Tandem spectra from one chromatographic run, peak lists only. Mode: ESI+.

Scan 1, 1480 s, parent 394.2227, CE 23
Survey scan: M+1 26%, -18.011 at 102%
92.8789:1000
138.8467:986
51.0537:968
73.0258:930

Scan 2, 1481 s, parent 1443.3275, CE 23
566.6846:1000
1196.8824:994
514.8469:988
702.2665:961
541.5526:958
558.6286:949
732.2463:928
188.9923:918

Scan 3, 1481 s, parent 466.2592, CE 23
88.9936:1000
61.3193:984
383.1833:940
72.6918:937
110.0782:921
86.6911:918

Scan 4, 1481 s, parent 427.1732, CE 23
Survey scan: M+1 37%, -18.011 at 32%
427.1704:1000
396.7823:218
323.6749:215
103.9209:198
200.7934:193
272.0524:193
50.0157:187
261.2024:181
371.4144:171

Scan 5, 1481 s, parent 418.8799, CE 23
142.4263:1000
114.5380:971
78.1647:899
108.2651:891
173.2021:888
156.5342:878
56.4781:866
55.6465:863
63.3255:855
82.3215:849
54.4656:839
51.6096:826

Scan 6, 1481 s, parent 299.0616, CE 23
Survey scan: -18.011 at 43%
76.5944:1000
82.1663:983
132.9888:929
102.1887:913
65.8531:901
114.1140:901
79.6094:859
65.2994:855
84.2683:846
144.3350:835
71.6321:821
143.3997:814
57.4050:804
53.7170:791
52.5692:755

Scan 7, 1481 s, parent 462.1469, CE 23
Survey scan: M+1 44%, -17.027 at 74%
115.1006:1000
87.9956:949
297.9423:890
320.1430:839
84.8966:829
343.2613:789

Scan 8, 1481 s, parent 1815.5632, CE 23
1293.3381:1000
1330.6754:942
837.9243:911
717.6876:837
1226.3743:834
452.4908:833
224.7354:790
607.0697:787
201.4062:777

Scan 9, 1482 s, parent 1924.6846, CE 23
507.2696:1000
1306.7609:991
163.6189:974
222.9846:939
362.6263:888
193.3106:846
441.1070:825
179.6725:818
533.1108:788
217.6628:777

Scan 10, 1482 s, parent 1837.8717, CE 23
567.4958:1000
680.2318:974
508.2401:969
285.8840:965
802.0585:929
178.3521:922
173.8332:921
1073.1671:919
228.9948:903
622.9803:898
242.5769:855

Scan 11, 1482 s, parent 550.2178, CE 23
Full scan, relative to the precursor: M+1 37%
145.0588:1000
312.9153:982
198.9188:917
494.4135:906
292.9396:906
112.9347:899
223.8512:873
101.1225:851
130.8249:818

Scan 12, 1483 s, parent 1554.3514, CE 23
446.3783:1000
663.9177:883
319.2114:872
176.0443:829
703.0174:811

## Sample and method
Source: Homo sapiens
MS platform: Thermo Orbitrap Exploris 240
Preparation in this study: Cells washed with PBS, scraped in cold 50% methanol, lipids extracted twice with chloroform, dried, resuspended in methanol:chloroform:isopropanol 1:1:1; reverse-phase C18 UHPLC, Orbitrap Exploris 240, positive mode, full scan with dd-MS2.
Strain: HFF-hTERT fibroblasts
Time: 72 hours post infection
Treatment: HCMV infection (TB40/E-GFP)
Material: cultured fibroblast cells
Data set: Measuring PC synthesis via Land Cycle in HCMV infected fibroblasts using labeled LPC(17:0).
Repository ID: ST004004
